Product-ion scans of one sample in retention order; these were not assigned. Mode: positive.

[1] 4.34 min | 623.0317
Mz 289.9425 Int 7, Mz 290.9275 Int 5, Mz 291.9396 Int 5
Mz 331.9534 Int 12, Mz 351.9591 Int 9, Mz 353.9560 Int 5
Mz 393.9704 Int 24, Mz 413.9774 Int 15, Mz 415.9726 Int 14
Mz 455.9879 Int 19, Mz 457.9834 Int 6, Mz 475.9931 Int 25
Mz 477.9888 Int 40, Mz 478.9867 Int 5, Mz 540.0060 Int 100
Mz 541.0096 Int 13, Mz 558.0158 Int 33, Mz 623.0323 Int 92

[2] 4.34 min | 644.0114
Mz 194.0005 Int 5, Mz 291.0028 Int 5, Mz 331.9586 Int 6
Mz 337.2110 Int 5, Mz 350.9391 Int 4, Mz 455.9939 Int 5
Mz 518.0132 Int 9, Mz 538.0009 Int 15, Mz 543.0198 Int 5
Mz 582.0251 Int 8, Mz 583.0281 Int 6, Mz 594.8409 Int 4
Mz 602.0184 Int 100, Mz 603.0186 Int 15, Mz 604.0295 Int 6
Mz 637.9902 Int 6, Mz 641.0050 Int 6, Mz 644.0106 Int 45

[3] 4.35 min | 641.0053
Mz 170.9036 Int 2, Mz 264.8903 Int 3, Mz 337.1950 Int 2
Mz 414.9615 Int 2, Mz 455.9749 Int 2, Mz 478.0059 Int 3
Mz 517.2471 Int 3, Mz 518.0098 Int 2, Mz 537.9945 Int 3
Mz 541.0060 Int 3, Mz 562.0019 Int 3, Mz 582.0124 Int 6
Mz 601.9424 Int 4, Mz 602.0242 Int 100, Mz 603.0231 Int 12
Mz 622.0345 Int 5, Mz 632.9992 Int 3, Mz 641.0081 Int 12

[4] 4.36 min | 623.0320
Mz 287.9474 Int 4, Mz 289.9434 Int 8, Mz 329.9581 Int 5
Mz 331.9537 Int 13, Mz 351.9597 Int 10, Mz 353.9554 Int 6
Mz 373.9647 Int 5, Mz 393.9706 Int 21, Mz 413.9767 Int 15
Mz 415.9715 Int 15, Mz 455.9880 Int 21, Mz 457.9840 Int 6
Mz 475.9931 Int 24, Mz 477.9900 Int 38, Mz 540.0058 Int 100
Mz 541.0089 Int 13, Mz 558.0166 Int 32, Mz 623.0320 Int 88

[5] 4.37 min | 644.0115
Mz 289.9459 Int 10, Mz 393.9758 Int 11, Mz 414.9757 Int 7
Mz 455.9963 Int 10, Mz 518.0071 Int 20, Mz 519.0123 Int 9
Mz 540.0051 Int 7, Mz 562.0090 Int 7, Mz 563.0112 Int 6
Mz 582.0298 Int 13, Mz 583.0220 Int 8, Mz 592.9566 Int 6
Mz 602.0208 Int 100, Mz 603.0221 Int 9, Mz 622.0341 Int 8
Mz 639.9677 Int 13, Mz 641.0013 Int 7, Mz 644.0113 Int 80

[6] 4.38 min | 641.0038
Mz 191.0233 Int 3, Mz 220.0231 Int 5, Mz 331.2171 Int 5
Mz 331.9523 Int 4, Mz 342.8331 Int 4, Mz 393.9684 Int 4
Mz 470.9986 Int 4, Mz 477.9832 Int 5, Mz 483.9517 Int 4
Mz 538.0665 Int 3, Mz 541.9857 Int 4, Mz 553.2600 Int 4
Mz 562.0132 Int 11, Mz 582.0146 Int 5, Mz 602.0237 Int 100
Mz 603.0341 Int 29, Mz 617.9694 Int 4, Mz 641.0070 Int 14

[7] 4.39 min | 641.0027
Mz 213.0100 Int 3, Mz 252.9254 Int 3, Mz 318.9947 Int 4
Mz 337.2115 Int 3, Mz 374.0260 Int 3, Mz 383.8804 Int 3
Mz 393.9612 Int 4, Mz 423.2313 Int 3, Mz 455.9927 Int 3
Mz 477.9886 Int 4, Mz 517.9897 Int 3, Mz 519.9944 Int 3
Mz 540.0084 Int 8, Mz 562.0023 Int 4, Mz 582.0349 Int 6
Mz 602.0249 Int 100, Mz 603.0328 Int 19, Mz 641.0030 Int 19

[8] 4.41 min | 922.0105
Mz 301.1082 Int 8, Mz 301.1388 Int 6, Mz 303.0353 Int 7
Mz 319.1508 Int 7, Mz 457.9088 Int 6, Mz 525.5297 Int 7
Mz 537.1211 Int 6, Mz 554.5317 Int 6, Mz 556.3843 Int 6
Mz 571.7590 Int 6, Mz 618.0469 Int 6, Mz 922.0120 Int 100

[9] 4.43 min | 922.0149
Mz 175.0380 Int 6, Mz 206.9822 Int 7, Mz 291.1240 Int 7
Mz 302.1440 Int 5, Mz 326.9453 Int 6, Mz 362.8757 Int 6
Mz 403.0261 Int 6, Mz 437.8282 Int 6, Mz 468.9696 Int 7
Mz 585.0352 Int 7, Mz 622.0703 Int 7, Mz 644.0338 Int 10
Mz 654.0195 Int 7, Mz 763.7902 Int 6, Mz 922.0154 Int 100

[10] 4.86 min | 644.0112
Mz 125.9943 Int 5, Mz 180.1342 Int 6, Mz 189.0483 Int 6
Mz 254.9266 Int 6, Mz 269.9952 Int 5, Mz 311.9416 Int 5
Mz 331.2332 Int 6, Mz 455.9488 Int 5, Mz 455.9889 Int 6
Mz 518.0081 Int 24, Mz 543.0063 Int 6, Mz 562.0089 Int 8
Mz 582.0258 Int 13, Mz 583.0345 Int 8, Mz 602.0276 Int 100
Mz 603.0303 Int 22, Mz 640.9952 Int 15, Mz 644.0089 Int 64

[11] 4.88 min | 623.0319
Mz 287.9478 Int 5, Mz 289.9438 Int 7, Mz 291.9389 Int 4
Mz 331.9531 Int 12, Mz 351.9589 Int 9, Mz 353.9562 Int 5
Mz 393.9701 Int 23, Mz 413.9752 Int 14, Mz 415.9722 Int 14
Mz 455.9868 Int 18, Mz 457.9824 Int 7, Mz 475.9931 Int 22
Mz 477.9888 Int 36, Mz 478.9893 Int 5, Mz 540.0054 Int 100
Mz 541.0092 Int 12, Mz 558.0162 Int 33, Mz 623.0321 Int 93

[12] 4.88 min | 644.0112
Mz 158.9118 Int 6, Mz 167.9974 Int 7, Mz 172.9724 Int 5
Mz 206.9751 Int 7, Mz 248.9198 Int 7, Mz 349.9696 Int 5
Mz 355.0620 Int 6, Mz 393.9650 Int 8, Mz 414.9803 Int 6
Mz 455.9810 Int 7, Mz 506.9690 Int 5, Mz 518.0039 Int 12
Mz 582.0161 Int 8, Mz 602.0211 Int 100, Mz 603.0223 Int 11
Mz 619.9546 Int 6, Mz 637.9776 Int 7, Mz 644.0152 Int 62

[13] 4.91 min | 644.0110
Mz 159.0618 Int 7, Mz 181.0867 Int 5, Mz 206.9398 Int 6
Mz 281.0972 Int 6, Mz 293.9070 Int 7, Mz 350.2408 Int 7
Mz 352.1199 Int 6, Mz 435.9436 Int 6, Mz 463.1271 Int 6
Mz 518.0054 Int 6, Mz 518.9996 Int 6, Mz 521.2037 Int 6
Mz 582.0037 Int 16, Mz 595.9645 Int 7, Mz 602.0239 Int 80
Mz 603.0364 Int 9, Mz 639.9786 Int 11, Mz 644.0107 Int 100

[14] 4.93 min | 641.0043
Mz 157.0136 Int 3, Mz 327.9614 Int 3, Mz 352.9425 Int 6
Mz 379.0344 Int 3, Mz 501.9986 Int 3, Mz 520.0154 Int 4
Mz 538.0094 Int 6, Mz 540.0068 Int 6, Mz 542.0173 Int 5
Mz 582.0138 Int 6, Mz 583.0211 Int 4, Mz 589.1141 Int 3
Mz 601.9669 Int 9, Mz 602.0215 Int 100, Mz 603.0183 Int 16
Mz 604.0237 Int 6, Mz 622.0388 Int 6, Mz 641.0063 Int 4

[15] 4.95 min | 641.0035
Mz 109.9997 Int 5, Mz 151.9840 Int 4, Mz 310.9865 Int 7
Mz 312.9995 Int 4, Mz 313.9922 Int 4, Mz 400.1974 Int 4
Mz 455.9611 Int 4, Mz 459.9525 Int 4, Mz 473.3070 Int 4
Mz 475.0606 Int 4, Mz 518.0053 Int 9, Mz 538.0022 Int 4
Mz 540.0078 Int 8, Mz 562.0151 Int 4, Mz 582.0114 Int 5
Mz 601.9589 Int 7, Mz 602.0242 Int 100, Mz 603.0270 Int 26

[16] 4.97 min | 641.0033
Mz 167.9853 Int 4, Mz 170.9339 Int 5, Mz 310.9824 Int 4
Mz 314.8832 Int 4, Mz 354.0568 Int 4, Mz 371.9692 Int 5
Mz 381.9396 Int 4, Mz 472.1856 Int 4, Mz 518.0082 Int 6
Mz 538.0187 Int 7, Mz 540.0082 Int 6, Mz 562.0141 Int 4
Mz 582.0065 Int 11, Mz 602.0219 Int 100, Mz 603.0204 Int 10
Mz 622.0508 Int 4, Mz 638.0027 Int 4, Mz 641.0082 Int 6

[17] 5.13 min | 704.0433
Mz 197.0401 Int 5, Mz 198.9462 Int 6, Mz 202.0310 Int 5
Mz 240.9023 Int 6, Mz 255.9832 Int 6, Mz 292.9086 Int 5
Mz 362.8234 Int 6, Mz 382.9256 Int 6, Mz 415.9977 Int 7
Mz 538.0007 Int 7, Mz 542.9683 Int 7, Mz 582.0134 Int 6
Mz 602.0297 Int 13, Mz 603.0280 Int 10, Mz 644.0205 Int 100
Mz 645.0170 Int 6

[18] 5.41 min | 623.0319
Mz 269.9367 Int 4, Mz 287.9484 Int 5, Mz 289.9434 Int 7
Mz 331.9536 Int 12, Mz 351.9600 Int 10, Mz 373.9639 Int 4
Mz 393.9704 Int 21, Mz 413.9761 Int 15, Mz 415.9729 Int 15
Mz 455.9876 Int 21, Mz 457.9813 Int 8, Mz 475.9936 Int 24
Mz 477.9890 Int 36, Mz 540.0059 Int 100, Mz 541.0084 Int 11
Mz 558.0166 Int 34, Mz 559.0220 Int 4, Mz 623.0330 Int 94

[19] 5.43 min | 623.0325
Mz 289.9435 Int 7, Mz 290.9271 Int 5, Mz 331.9530 Int 11
Mz 351.9588 Int 8, Mz 353.9552 Int 5, Mz 393.9698 Int 24
Mz 395.9661 Int 5, Mz 413.9769 Int 15, Mz 415.9716 Int 13
Mz 455.9864 Int 20, Mz 457.9822 Int 7, Mz 475.9933 Int 22
Mz 477.9881 Int 41, Mz 478.9871 Int 5, Mz 540.0058 Int 100
Mz 541.0079 Int 13, Mz 558.0161 Int 34, Mz 623.0306 Int 91

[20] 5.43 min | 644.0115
Mz 225.9961 Int 8, Mz 229.0119 Int 5, Mz 242.9364 Int 5
Mz 255.9576 Int 5, Mz 341.2468 Int 5, Mz 518.0013 Int 9
Mz 523.0045 Int 5, Mz 539.8676 Int 5, Mz 540.0002 Int 7
Mz 562.0139 Int 7, Mz 582.0172 Int 5, Mz 602.0339 Int 41
Mz 603.0334 Int 5, Mz 617.9682 Int 6, Mz 626.1094 Int 5
Mz 638.9875 Int 5, Mz 640.9854 Int 5, Mz 644.0125 Int 100

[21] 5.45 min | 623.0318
Mz 289.9446 Int 7, Mz 291.9384 Int 5, Mz 331.9530 Int 13
Mz 351.9598 Int 11, Mz 353.9532 Int 5, Mz 373.9637 Int 5
Mz 393.9697 Int 24, Mz 413.9754 Int 15, Mz 415.9719 Int 16
Mz 455.9865 Int 19, Mz 457.9834 Int 7, Mz 475.9930 Int 25
Mz 477.9893 Int 43, Mz 478.9896 Int 5, Mz 540.0060 Int 100
Mz 541.0098 Int 12, Mz 558.0157 Int 37, Mz 623.0318 Int 86

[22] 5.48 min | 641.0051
Mz 216.9898 Int 8, Mz 301.2127 Int 8, Mz 329.0360 Int 7
Mz 424.2188 Int 7, Mz 456.7295 Int 7, Mz 457.9816 Int 10
Mz 479.9845 Int 7, Mz 506.5030 Int 7, Mz 519.9957 Int 7
Mz 540.0118 Int 12, Mz 540.9857 Int 7, Mz 563.1110 Int 8
Mz 582.0089 Int 9, Mz 602.0182 Int 100, Mz 603.0310 Int 17
Mz 622.0517 Int 7, Mz 622.9966 Int 7, Mz 640.9980 Int 32

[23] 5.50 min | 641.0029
Mz 277.1761 Int 5, Mz 300.9875 Int 7, Mz 397.2402 Int 6
Mz 440.0659 Int 6, Mz 484.9053 Int 5, Mz 507.0290 Int 7
Mz 507.8968 Int 7, Mz 518.0116 Int 7, Mz 539.9708 Int 5
Mz 540.0051 Int 9, Mz 582.0083 Int 15, Mz 601.9020 Int 7
Mz 602.0222 Int 100, Mz 603.0228 Int 14, Mz 617.9435 Int 5
Mz 619.9700 Int 6, Mz 622.0098 Int 6, Mz 640.9974 Int 11

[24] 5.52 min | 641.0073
Mz 125.9930 Int 6, Mz 152.0048 Int 6, Mz 301.8650 Int 5
Mz 376.9855 Int 5, Mz 377.1725 Int 6, Mz 424.8194 Int 5
Mz 455.9797 Int 10, Mz 481.8359 Int 8, Mz 508.6945 Int 6
Mz 537.6188 Int 6, Mz 540.0198 Int 6, Mz 547.2882 Int 5
Mz 581.0939 Int 5, Mz 582.0193 Int 14, Mz 602.0250 Int 100
Mz 603.0314 Int 19, Mz 619.9370 Int 5

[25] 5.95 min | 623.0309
Mz 287.9484 Int 5, Mz 289.9434 Int 7, Mz 331.9531 Int 12
Mz 351.9580 Int 8, Mz 373.9648 Int 5, Mz 393.9702 Int 21
Mz 395.9658 Int 5, Mz 413.9767 Int 13, Mz 415.9709 Int 14
Mz 455.9873 Int 21, Mz 457.9826 Int 7, Mz 475.9940 Int 23
Mz 477.9882 Int 39, Mz 478.9917 Int 5, Mz 540.0055 Int 100
Mz 541.0087 Int 11, Mz 558.0168 Int 32, Mz 623.0324 Int 88

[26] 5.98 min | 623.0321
Mz 289.9428 Int 7, Mz 291.9395 Int 5, Mz 331.9535 Int 13
Mz 351.9611 Int 9, Mz 353.9547 Int 5, Mz 393.9688 Int 24
Mz 413.9770 Int 15, Mz 415.9717 Int 16, Mz 455.9875 Int 22
Mz 457.9839 Int 6, Mz 475.9930 Int 24, Mz 477.9899 Int 42
Mz 478.9875 Int 5, Mz 540.0053 Int 100, Mz 541.0076 Int 11
Mz 558.0167 Int 35, Mz 559.0195 Int 5, Mz 623.0323 Int 93

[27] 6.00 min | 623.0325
Mz 269.9363 Int 5, Mz 289.9426 Int 6, Mz 331.9536 Int 14
Mz 333.9495 Int 5, Mz 351.9612 Int 9, Mz 353.9562 Int 6
Mz 373.9630 Int 4, Mz 393.9688 Int 23, Mz 413.9753 Int 17
Mz 415.9722 Int 14, Mz 455.9878 Int 20, Mz 457.9837 Int 7
Mz 475.9934 Int 23, Mz 477.9884 Int 40, Mz 540.0056 Int 100
Mz 541.0090 Int 12, Mz 558.0162 Int 34, Mz 623.0317 Int 96

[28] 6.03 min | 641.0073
Mz 341.2053 Int 24, Mz 445.7888 Int 23, Mz 533.1143 Int 23
Mz 533.9645 Int 19, Mz 566.0768 Int 22, Mz 601.9775 Int 27
Mz 602.0286 Int 100, Mz 602.9648 Int 18

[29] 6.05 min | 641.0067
Mz 134.9986 Int 22, Mz 166.1575 Int 13, Mz 222.9655 Int 14
Mz 330.2482 Int 16, Mz 343.9658 Int 13, Mz 355.0654 Int 12
Mz 583.0151 Int 18, Mz 602.0219 Int 100, Mz 603.0297 Int 19
Mz 639.2175 Int 13

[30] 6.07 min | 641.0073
Mz 337.2063 Int 37, Mz 444.8324 Int 37, Mz 541.2963 Int 38
Mz 582.0093 Int 34, Mz 601.9120 Int 31, Mz 602.0199 Int 100
Mz 603.0257 Int 54, Mz 605.0239 Int 31

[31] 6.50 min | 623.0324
Mz 289.9431 Int 7, Mz 290.9250 Int 5, Mz 331.9525 Int 15
Mz 351.9600 Int 11, Mz 353.9554 Int 5, Mz 393.9698 Int 26
Mz 395.9665 Int 5, Mz 413.9770 Int 16, Mz 415.9720 Int 17
Mz 455.9861 Int 20, Mz 457.9848 Int 7, Mz 475.9936 Int 23
Mz 477.9884 Int 39, Mz 478.9869 Int 6, Mz 540.0058 Int 100
Mz 541.0105 Int 11, Mz 558.0168 Int 36, Mz 623.0312 Int 91

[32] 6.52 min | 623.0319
Mz 287.9461 Int 5, Mz 289.9434 Int 7, Mz 331.9542 Int 13
Mz 351.9594 Int 9, Mz 353.9542 Int 5, Mz 393.9707 Int 26
Mz 395.9665 Int 6, Mz 413.9774 Int 15, Mz 415.9731 Int 13
Mz 455.9878 Int 22, Mz 457.9826 Int 7, Mz 475.9924 Int 21
Mz 477.9880 Int 39, Mz 478.9884 Int 5, Mz 540.0061 Int 100
Mz 541.0095 Int 12, Mz 558.0173 Int 35, Mz 623.0317 Int 93

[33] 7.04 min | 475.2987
Mz 128.9524 Int 6, Mz 147.1198 Int 14, Mz 201.1280 Int 6
Mz 250.9687 Int 6, Mz 251.0475 Int 92, Mz 252.0498 Int 10
Mz 307.1072 Int 100, Mz 308.1020 Int 18, Mz 309.1242 Int 5
Mz 325.2179 Int 9, Mz 355.2072 Int 6, Mz 359.0330 Int 6
Mz 363.1696 Int 56, Mz 364.1742 Int 23, Mz 410.2917 Int 6

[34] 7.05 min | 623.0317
Mz 289.9419 Int 8, Mz 291.9406 Int 5, Mz 331.9530 Int 13
Mz 351.9591 Int 11, Mz 353.9543 Int 6, Mz 393.9696 Int 24
Mz 395.9671 Int 5, Mz 413.9780 Int 12, Mz 415.9702 Int 13
Mz 455.9866 Int 22, Mz 457.9827 Int 6, Mz 475.9957 Int 26
Mz 477.9874 Int 40, Mz 478.9842 Int 6, Mz 540.0048 Int 100
Mz 541.0088 Int 11, Mz 558.0178 Int 33, Mz 623.0323 Int 89

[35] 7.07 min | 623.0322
Mz 125.9932 Int 5, Mz 269.9361 Int 5, Mz 289.9416 Int 6
Mz 290.9289 Int 6, Mz 331.9539 Int 11, Mz 351.9602 Int 10
Mz 353.9538 Int 5, Mz 393.9698 Int 21, Mz 413.9767 Int 14
Mz 415.9709 Int 14, Mz 455.9868 Int 20, Mz 457.9819 Int 8
Mz 475.9933 Int 23, Mz 477.9893 Int 41, Mz 540.0060 Int 100
Mz 541.0092 Int 11, Mz 558.0152 Int 35, Mz 623.0321 Int 99

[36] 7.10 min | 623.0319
Mz 289.9435 Int 8, Mz 331.9543 Int 13, Mz 333.9500 Int 5
Mz 351.9613 Int 8, Mz 353.9565 Int 4, Mz 373.9621 Int 5
Mz 393.9718 Int 24, Mz 413.9771 Int 14, Mz 415.9739 Int 14
Mz 455.9891 Int 20, Mz 457.9836 Int 6, Mz 475.9938 Int 25
Mz 477.9894 Int 39, Mz 540.0070 Int 100, Mz 541.0076 Int 11
Mz 558.0179 Int 34, Mz 559.0211 Int 5, Mz 623.0334 Int 86

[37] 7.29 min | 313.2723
Mz 208.0340 Int 6, Mz 225.0434 Int 87, Mz 226.0432 Int 19
Mz 227.0220 Int 11, Mz 247.0095 Int 6, Mz 265.0194 Int 14
Mz 266.9969 Int 58, Mz 267.9988 Int 20, Mz 268.9856 Int 10
Mz 281.0488 Int 15, Mz 282.0493 Int 7, Mz 283.0284 Int 100
Mz 284.0298 Int 29, Mz 285.0190 Int 12, Mz 287.0094 Int 8
Mz 299.0602 Int 54, Mz 300.0718 Int 17, Mz 301.0629 Int 20

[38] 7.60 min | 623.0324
Mz 269.9356 Int 6, Mz 289.9425 Int 6, Mz 290.9285 Int 5
Mz 331.9533 Int 13, Mz 351.9587 Int 10, Mz 353.9540 Int 7
Mz 393.9691 Int 22, Mz 395.9649 Int 5, Mz 413.9759 Int 12
Mz 415.9720 Int 14, Mz 455.9864 Int 22, Mz 457.9836 Int 9
Mz 475.9911 Int 23, Mz 477.9878 Int 42, Mz 540.0055 Int 100
Mz 541.0082 Int 12, Mz 558.0164 Int 35, Mz 623.0309 Int 94

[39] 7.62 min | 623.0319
Mz 269.9354 Int 6, Mz 289.9435 Int 7, Mz 331.9544 Int 13
Mz 351.9598 Int 9, Mz 353.9555 Int 6, Mz 393.9704 Int 23
Mz 395.9645 Int 7, Mz 413.9758 Int 16, Mz 415.9728 Int 14
Mz 455.9871 Int 19, Mz 457.9835 Int 8, Mz 475.9919 Int 25
Mz 477.9886 Int 41, Mz 478.9875 Int 5, Mz 540.0053 Int 100
Mz 541.0082 Int 15, Mz 558.0154 Int 37, Mz 623.0319 Int 91

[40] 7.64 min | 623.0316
Mz 289.9415 Int 8, Mz 329.9573 Int 5, Mz 331.9516 Int 13
Mz 351.9579 Int 11, Mz 353.9568 Int 5, Mz 373.9613 Int 5
Mz 393.9694 Int 26, Mz 413.9750 Int 18, Mz 415.9714 Int 16
Mz 455.9871 Int 23, Mz 457.9835 Int 8, Mz 475.9925 Int 26
Mz 477.9882 Int 43, Mz 478.9865 Int 5, Mz 540.0051 Int 100
Mz 541.0071 Int 13, Mz 558.0164 Int 35, Mz 623.0319 Int 91

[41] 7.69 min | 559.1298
Mz 223.0662 Int 4, Mz 224.0673 Int 3, Mz 225.0536 Int 4
Mz 226.0460 Int 3, Mz 227.0419 Int 6, Mz 286.0135 Int 2
Mz 287.0082 Int 3, Mz 299.0609 Int 2, Mz 300.0616 Int 3
Mz 301.0601 Int 5, Mz 301.2090 Int 2, Mz 302.0543 Int 2
Mz 302.2144 Int 3, Mz 355.0701 Int 2, Mz 356.0690 Int 3
Mz 357.0652 Int 6, Mz 358.0676 Int 3, Mz 559.1316 Int 100

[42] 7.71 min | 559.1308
Mz 223.0640 Int 3, Mz 224.0670 Int 2, Mz 225.0450 Int 5
Mz 226.0408 Int 2, Mz 226.0615 Int 2, Mz 227.0420 Int 6
Mz 285.0109 Int 2, Mz 287.0071 Int 3, Mz 299.0614 Int 3
Mz 300.0653 Int 4, Mz 301.0602 Int 7, Mz 304.0194 Int 2
Mz 305.0130 Int 3, Mz 356.0667 Int 3, Mz 357.0681 Int 3
Mz 358.0676 Int 2, Mz 360.0413 Int 2, Mz 559.1313 Int 100

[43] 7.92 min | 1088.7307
Mz 106.9659 Int 7, Mz 196.8645 Int 5, Mz 282.8307 Int 5
Mz 300.2907 Int 14, Mz 301.1972 Int 5, Mz 324.1626 Int 7
Mz 364.8510 Int 5, Mz 369.1171 Int 4, Mz 571.4396 Int 5
Mz 580.3087 Int 6, Mz 666.6413 Int 100, Mz 667.6448 Int 32
Mz 668.6425 Int 22, Mz 712.8220 Int 4, Mz 817.1085 Int 4

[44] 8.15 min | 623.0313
Mz 269.9377 Int 7, Mz 287.9467 Int 6, Mz 289.9433 Int 6
Mz 331.9523 Int 10, Mz 351.9574 Int 9, Mz 393.9687 Int 21
Mz 395.9650 Int 5, Mz 413.9769 Int 16, Mz 415.9723 Int 15
Mz 455.9865 Int 20, Mz 457.9834 Int 6, Mz 475.9919 Int 24
Mz 477.9885 Int 36, Mz 540.0065 Int 100, Mz 541.0074 Int 10
Mz 558.0167 Int 34, Mz 620.7052 Int 7, Mz 623.0332 Int 93

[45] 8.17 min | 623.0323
Mz 289.9420 Int 6, Mz 291.9392 Int 5, Mz 331.9533 Int 11
Mz 333.9481 Int 6, Mz 351.9579 Int 9, Mz 353.9554 Int 6
Mz 393.9702 Int 23, Mz 413.9774 Int 14, Mz 415.9724 Int 14
Mz 455.9863 Int 22, Mz 457.9854 Int 7, Mz 475.9938 Int 21
Mz 477.9887 Int 39, Mz 540.0057 Int 100, Mz 541.0083 Int 12
Mz 558.0165 Int 34, Mz 620.7079 Int 5, Mz 623.0324 Int 78

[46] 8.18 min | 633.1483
Mz 138.0737 Int 7, Mz 167.0530 Int 9, Mz 206.0686 Int 6
Mz 217.0801 Int 10, Mz 225.0414 Int 12, Mz 287.0078 Int 6
Mz 287.1166 Int 6, Mz 288.1155 Int 7, Mz 299.0655 Int 16
Mz 303.0551 Int 7, Mz 325.1753 Int 7, Mz 356.0743 Int 10
Mz 357.0654 Int 10, Mz 419.2343 Int 6, Mz 423.9660 Int 6
Mz 550.9539 Int 5, Mz 594.0189 Int 5, Mz 633.1484 Int 100

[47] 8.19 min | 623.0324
Mz 287.9478 Int 7, Mz 289.9434 Int 7, Mz 329.9567 Int 5
Mz 331.9532 Int 11, Mz 351.9599 Int 9, Mz 373.9642 Int 5
Mz 393.9713 Int 25, Mz 413.9775 Int 16, Mz 415.9726 Int 13
Mz 455.9879 Int 21, Mz 457.9838 Int 6, Mz 475.9929 Int 21
Mz 477.9895 Int 41, Mz 540.0057 Int 100, Mz 541.0081 Int 12
Mz 558.0163 Int 35, Mz 620.7066 Int 6, Mz 623.0312 Int 93

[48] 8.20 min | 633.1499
Mz 167.0543 Int 1, Mz 223.0639 Int 5, Mz 224.0637 Int 2
Mz 225.0570 Int 4, Mz 227.0421 Int 2, Mz 285.0100 Int 3
Mz 287.0078 Int 3, Mz 299.0613 Int 4, Mz 300.0642 Int 3
Mz 301.0593 Int 4, Mz 302.0601 Int 2, Mz 355.0707 Int 4
Mz 356.0718 Int 3, Mz 357.0681 Int 8, Mz 358.0669 Int 3
Mz 359.0289 Int 2, Mz 361.0279 Int 2, Mz 633.1514 Int 100

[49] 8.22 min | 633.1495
Mz 223.0632 Int 6, Mz 224.0610 Int 4, Mz 225.0458 Int 5
Mz 226.0414 Int 3, Mz 227.0387 Int 3, Mz 285.0086 Int 4
Mz 286.0084 Int 3, Mz 287.0069 Int 4, Mz 299.0620 Int 8
Mz 300.0615 Int 5, Mz 301.0596 Int 6, Mz 355.0671 Int 6
Mz 356.0688 Int 4, Mz 357.0677 Int 11, Mz 358.0649 Int 3
Mz 360.0279 Int 3, Mz 361.0273 Int 3, Mz 633.1489 Int 100

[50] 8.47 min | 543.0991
Mz 95.0873 Int 9, Mz 182.8941 Int 10, Mz 224.0584 Int 8
Mz 227.0382 Int 7, Mz 231.1321 Int 7, Mz 242.8435 Int 6
Mz 256.2642 Int 20, Mz 257.2646 Int 10, Mz 283.2601 Int 11
Mz 284.2956 Int 20, Mz 299.0558 Int 10, Mz 302.0565 Int 8
Mz 311.2920 Int 16, Mz 312.2990 Int 7, Mz 371.1280 Int 6
Mz 540.5504 Int 7, Mz 541.5356 Int 7, Mz 543.0978 Int 100

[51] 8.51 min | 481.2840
Mz 184.8932 Int 13, Mz 228.2302 Int 11, Mz 316.8284 Int 6
Mz 350.8207 Int 5, Mz 445.8068 Int 10, Mz 478.3126 Int 7
Mz 481.2800 Int 100

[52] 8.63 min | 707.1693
Mz 223.0641 Int 4, Mz 224.0663 Int 1, Mz 225.0471 Int 2
Mz 285.0087 Int 1, Mz 287.0088 Int 2, Mz 299.0621 Int 4
Mz 300.0632 Int 3, Mz 301.0627 Int 4, Mz 302.0652 Int 1
Mz 355.0702 Int 4, Mz 356.0706 Int 5, Mz 357.0659 Int 7
Mz 359.0301 Int 2, Mz 360.0286 Int 2, Mz 361.0245 Int 4
Mz 373.0849 Int 2, Mz 431.0870 Int 1, Mz 707.1694 Int 100

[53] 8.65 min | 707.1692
Mz 167.0536 Int 1, Mz 223.0639 Int 3, Mz 224.0644 Int 2
Mz 225.0447 Int 2, Mz 285.0088 Int 2, Mz 299.0622 Int 4
Mz 300.0619 Int 2, Mz 301.0587 Int 3, Mz 355.0691 Int 5
Mz 356.0696 Int 3, Mz 357.0679 Int 5, Mz 358.0681 Int 2
Mz 359.0273 Int 3, Mz 360.0285 Int 3, Mz 361.0246 Int 4
Mz 373.0928 Int 2, Mz 431.0839 Int 1, Mz 707.1680 Int 100

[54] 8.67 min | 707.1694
Mz 167.0569 Int 4, Mz 224.0618 Int 3, Mz 225.0427 Int 3
Mz 286.0095 Int 3, Mz 287.0065 Int 3, Mz 299.0637 Int 4
Mz 300.0605 Int 3, Mz 301.0616 Int 4, Mz 303.0204 Int 3
Mz 355.0694 Int 7, Mz 356.0675 Int 6, Mz 357.0624 Int 6
Mz 358.0620 Int 3, Mz 359.0270 Int 4, Mz 360.0294 Int 4
Mz 361.0261 Int 6, Mz 362.0317 Int 3, Mz 707.1690 Int 100

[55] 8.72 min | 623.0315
Mz 287.9463 Int 6, Mz 289.9407 Int 8, Mz 331.9519 Int 10
Mz 351.9590 Int 8, Mz 353.9536 Int 5, Mz 393.9702 Int 23
Mz 413.9757 Int 14, Mz 415.9722 Int 15, Mz 455.9856 Int 18
Mz 457.9809 Int 7, Mz 475.9923 Int 23, Mz 477.9891 Int 38
Mz 478.9868 Int 5, Mz 540.0052 Int 100, Mz 541.0090 Int 13
Mz 558.0167 Int 32, Mz 620.7055 Int 14, Mz 623.0315 Int 82

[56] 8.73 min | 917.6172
Mz 219.1748 Int 10, Mz 259.1673 Int 49, Mz 260.1726 Int 11
Mz 267.1239 Int 10, Mz 415.1739 Int 89, Mz 416.1753 Int 33
Mz 471.2392 Int 100, Mz 472.2416 Int 20, Mz 527.2978 Int 87
Mz 528.3043 Int 20, Mz 563.2230 Int 13, Mz 564.2313 Int 12
Mz 581.2325 Int 24, Mz 583.3698 Int 16, Mz 619.2932 Int 22
Mz 637.3095 Int 12, Mz 675.3526 Int 23, Mz 731.4250 Int 10

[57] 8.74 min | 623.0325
Mz 289.9428 Int 7, Mz 290.9268 Int 5, Mz 329.9588 Int 6
Mz 331.9523 Int 12, Mz 351.9591 Int 10, Mz 373.9617 Int 5
Mz 393.9692 Int 22, Mz 413.9760 Int 17, Mz 415.9718 Int 13
Mz 455.9871 Int 22, Mz 457.9836 Int 7, Mz 475.9922 Int 22
Mz 477.9885 Int 37, Mz 540.0055 Int 100, Mz 541.0071 Int 11
Mz 558.0156 Int 31, Mz 620.7071 Int 15, Mz 623.0315 Int 94

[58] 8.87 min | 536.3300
Mz 147.1177 Int 4, Mz 253.0422 Int 90, Mz 254.0442 Int 12
Mz 271.0507 Int 9, Mz 282.2758 Int 16, Mz 283.2822 Int 3
Mz 299.3003 Int 3, Mz 309.1039 Int 100, Mz 310.1053 Int 18
Mz 311.1077 Int 3, Mz 327.1131 Int 9, Mz 365.1665 Int 85
Mz 366.1715 Int 25, Mz 383.1736 Int 9, Mz 384.1790 Int 3
Mz 421.2281 Int 12, Mz 422.2370 Int 4, Mz 499.2695 Int 20

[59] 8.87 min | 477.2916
Mz 147.1159 Int 8, Mz 177.0096 Int 3, Mz 195.0208 Int 3
Mz 253.0422 Int 100, Mz 254.0441 Int 14, Mz 271.0534 Int 10
Mz 272.0523 Int 2, Mz 309.1040 Int 56, Mz 310.1080 Int 9
Mz 327.1074 Int 4, Mz 365.1671 Int 20, Mz 366.1668 Int 3

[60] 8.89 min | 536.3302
Mz 223.0630 Int 14, Mz 225.0443 Int 22, Mz 226.0445 Int 9
Mz 227.0383 Int 7, Mz 253.0419 Int 100, Mz 254.0461 Int 18
Mz 271.0486 Int 8, Mz 282.2784 Int 49, Mz 299.0600 Int 12
Mz 300.3187 Int 9, Mz 309.1034 Int 78, Mz 310.1086 Int 14
Mz 327.1137 Int 16, Mz 365.1668 Int 89, Mz 366.1671 Int 16
Mz 383.1740 Int 7, Mz 421.2253 Int 12, Mz 499.2737 Int 14

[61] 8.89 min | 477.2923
Mz 105.0805 Int 5, Mz 120.0808 Int 4, Mz 147.1155 Int 8
Mz 223.1973 Int 3, Mz 253.0407 Int 100, Mz 254.0496 Int 10
Mz 255.0574 Int 3, Mz 271.0550 Int 12, Mz 272.0597 Int 3
Mz 307.1114 Int 4, Mz 308.1075 Int 4, Mz 309.1042 Int 51
Mz 310.1065 Int 6, Mz 327.1227 Int 4, Mz 365.1652 Int 25
Mz 373.0453 Int 3, Mz 383.1823 Int 4, Mz 437.3087 Int 3

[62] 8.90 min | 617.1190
Mz 108.0028 Int 4, Mz 223.0621 Int 6, Mz 225.0409 Int 4
Mz 225.0658 Int 6, Mz 226.0498 Int 4, Mz 227.0453 Int 6
Mz 300.0674 Int 9, Mz 301.0617 Int 6, Mz 331.9553 Int 5
Mz 356.0736 Int 6, Mz 357.0689 Int 9, Mz 455.9879 Int 9
Mz 475.9898 Int 5, Mz 477.9821 Int 5, Mz 540.0002 Int 20
Mz 558.0146 Int 6, Mz 615.5824 Int 8, Mz 617.1187 Int 100

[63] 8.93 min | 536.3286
Mz 253.0395 Int 39, Mz 254.2627 Int 5, Mz 281.3000 Int 29
Mz 282.2418 Int 7, Mz 282.2805 Int 100, Mz 283.2889 Int 15
Mz 284.3250 Int 5, Mz 299.3022 Int 21, Mz 300.3256 Int 5
Mz 301.3297 Int 5, Mz 309.1054 Int 42, Mz 309.8217 Int 6
Mz 310.1130 Int 5, Mz 365.1663 Int 61, Mz 366.1743 Int 9
Mz 421.2355 Int 6, Mz 426.7965 Int 6, Mz 499.2652 Int 7

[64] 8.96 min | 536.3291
Mz 253.0426 Int 23, Mz 254.0485 Int 5, Mz 281.2942 Int 20
Mz 282.2791 Int 100, Mz 283.2820 Int 16, Mz 284.3331 Int 4
Mz 299.3100 Int 13, Mz 300.3209 Int 12, Mz 309.1042 Int 39
Mz 337.1740 Int 3, Mz 363.1700 Int 5, Mz 363.7857 Int 6
Mz 365.1668 Int 30, Mz 366.1743 Int 6, Mz 372.8414 Int 4
Mz 408.7836 Int 4, Mz 421.2398 Int 7, Mz 499.2679 Int 4

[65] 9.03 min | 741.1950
Mz 149.0456 Int 8, Mz 167.0551 Int 41, Mz 225.0426 Int 22
Mz 239.0944 Int 35, Mz 240.0950 Int 6, Mz 281.0506 Int 10
Mz 285.0089 Int 9, Mz 299.0608 Int 100, Mz 300.0612 Int 25
Mz 301.0598 Int 14, Mz 344.9757 Int 15, Mz 355.0690 Int 13
Mz 359.0275 Int 50, Mz 360.0289 Int 16, Mz 361.0259 Int 9
Mz 415.0352 Int 21, Mz 416.0357 Int 7, Mz 429.0878 Int 7

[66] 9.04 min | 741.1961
Mz 149.0457 Int 6, Mz 167.0558 Int 46, Mz 225.0430 Int 26
Mz 239.0949 Int 27, Mz 240.0946 Int 6, Mz 281.0493 Int 10
Mz 285.0102 Int 9, Mz 299.0616 Int 100, Mz 300.0617 Int 28
Mz 301.0591 Int 14, Mz 303.0190 Int 5, Mz 344.9759 Int 14
Mz 355.0675 Int 12, Mz 359.0272 Int 53, Mz 360.0266 Int 18
Mz 361.0266 Int 8, Mz 415.0352 Int 19, Mz 416.0396 Int 7

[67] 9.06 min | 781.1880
Mz 223.0615 Int 7, Mz 225.0437 Int 5, Mz 285.0124 Int 6
Mz 299.0626 Int 8, Mz 300.0625 Int 9, Mz 301.0607 Int 7
Mz 355.0716 Int 12, Mz 356.0709 Int 11, Mz 357.0724 Int 7
Mz 358.0698 Int 3, Mz 359.0268 Int 9, Mz 360.0272 Int 4
Mz 361.0270 Int 5, Mz 362.0234 Int 4, Mz 371.0999 Int 4
Mz 430.0921 Int 4, Mz 431.0914 Int 3, Mz 781.1887 Int 100

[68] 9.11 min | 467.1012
Mz 224.0627 Int 4, Mz 225.0566 Int 5, Mz 227.0379 Int 4
Mz 228.0310 Int 5, Mz 251.1005 Int 5, Mz 265.1596 Int 4
Mz 268.9110 Int 4, Mz 329.1604 Int 7, Mz 360.0440 Int 4
Mz 361.0219 Int 7, Mz 421.2222 Int 4, Mz 465.2686 Int 4
Mz 467.1010 Int 100

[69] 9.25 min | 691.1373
Mz 223.0649 Int 4, Mz 225.0512 Int 4, Mz 227.0405 Int 3
Mz 286.0069 Int 2, Mz 287.0064 Int 2, Mz 299.0619 Int 7
Mz 300.0618 Int 4, Mz 301.0595 Int 3, Mz 355.0667 Int 4
Mz 356.0698 Int 3, Mz 357.0682 Int 4, Mz 358.0670 Int 2
Mz 359.0331 Int 2, Mz 360.0307 Int 1, Mz 361.0238 Int 2
Mz 372.0995 Int 1, Mz 374.0814 Int 1, Mz 691.1371 Int 100

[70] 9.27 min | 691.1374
Mz 223.0639 Int 4, Mz 224.0631 Int 4, Mz 225.0457 Int 5
Mz 226.0458 Int 2, Mz 227.0405 Int 1, Mz 286.0135 Int 1
Mz 287.0083 Int 1, Mz 299.0612 Int 6, Mz 300.0602 Int 5
Mz 301.0596 Int 4, Mz 302.0614 Int 1, Mz 355.0676 Int 4
Mz 356.0702 Int 3, Mz 357.0690 Int 5, Mz 358.0662 Int 2
Mz 361.0286 Int 2, Mz 371.0994 Int 1, Mz 691.1375 Int 100

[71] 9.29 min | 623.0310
Mz 287.9466 Int 6, Mz 289.9424 Int 7, Mz 331.9536 Int 13
Mz 351.9570 Int 9, Mz 373.9672 Int 5, Mz 393.9708 Int 22
Mz 413.9763 Int 18, Mz 415.9728 Int 16, Mz 455.9865 Int 22
Mz 457.9848 Int 6, Mz 475.9928 Int 25, Mz 477.9888 Int 43
Mz 540.0057 Int 100, Mz 541.0079 Int 12, Mz 558.0177 Int 33
Mz 559.0217 Int 5, Mz 620.7087 Int 22, Mz 623.0328 Int 84

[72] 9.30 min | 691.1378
Mz 133.1061 Int 2, Mz 156.9449 Int 2, Mz 190.9036 Int 4
Mz 223.0685 Int 6, Mz 224.0654 Int 8, Mz 225.0598 Int 5
Mz 281.0522 Int 3, Mz 287.0067 Int 2, Mz 299.0663 Int 6
Mz 300.0652 Int 3, Mz 301.0511 Int 5, Mz 355.0688 Int 6
Mz 357.0794 Int 6, Mz 359.0649 Int 3, Mz 405.2166 Int 4
Mz 575.5068 Int 4, Mz 689.4993 Int 8, Mz 691.1357 Int 100

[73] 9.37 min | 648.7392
Mz 141.1585 Int 3, Mz 211.0648 Int 3, Mz 213.0753 Int 3
Mz 279.1200 Int 4, Mz 282.3085 Int 5, Mz 289.9751 Int 3
Mz 322.3207 Int 3, Mz 323.2197 Int 3, Mz 328.3653 Int 4
Mz 340.3936 Int 7, Mz 362.2741 Int 3, Mz 380.3749 Int 4
Mz 381.3288 Int 3, Mz 592.6660 Int 6, Mz 646.7241 Int 13
Mz 648.7335 Int 100

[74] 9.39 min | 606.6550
Mz 98.9875 Int 6, Mz 107.9692 Int 6, Mz 216.9282 Int 6
Mz 267.0685 Int 6, Mz 267.2684 Int 10, Mz 296.3300 Int 15
Mz 311.3169 Int 6, Mz 323.3205 Int 5, Mz 327.3318 Int 6
Mz 352.3892 Int 13, Mz 354.3766 Int 5, Mz 356.3897 Int 6
Mz 536.0817 Int 5, Mz 564.9644 Int 5, Mz 590.5612 Int 5
Mz 590.7252 Int 5, Mz 604.6669 Int 10, Mz 606.6565 Int 100

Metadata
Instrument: maXis
Run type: blank
Method: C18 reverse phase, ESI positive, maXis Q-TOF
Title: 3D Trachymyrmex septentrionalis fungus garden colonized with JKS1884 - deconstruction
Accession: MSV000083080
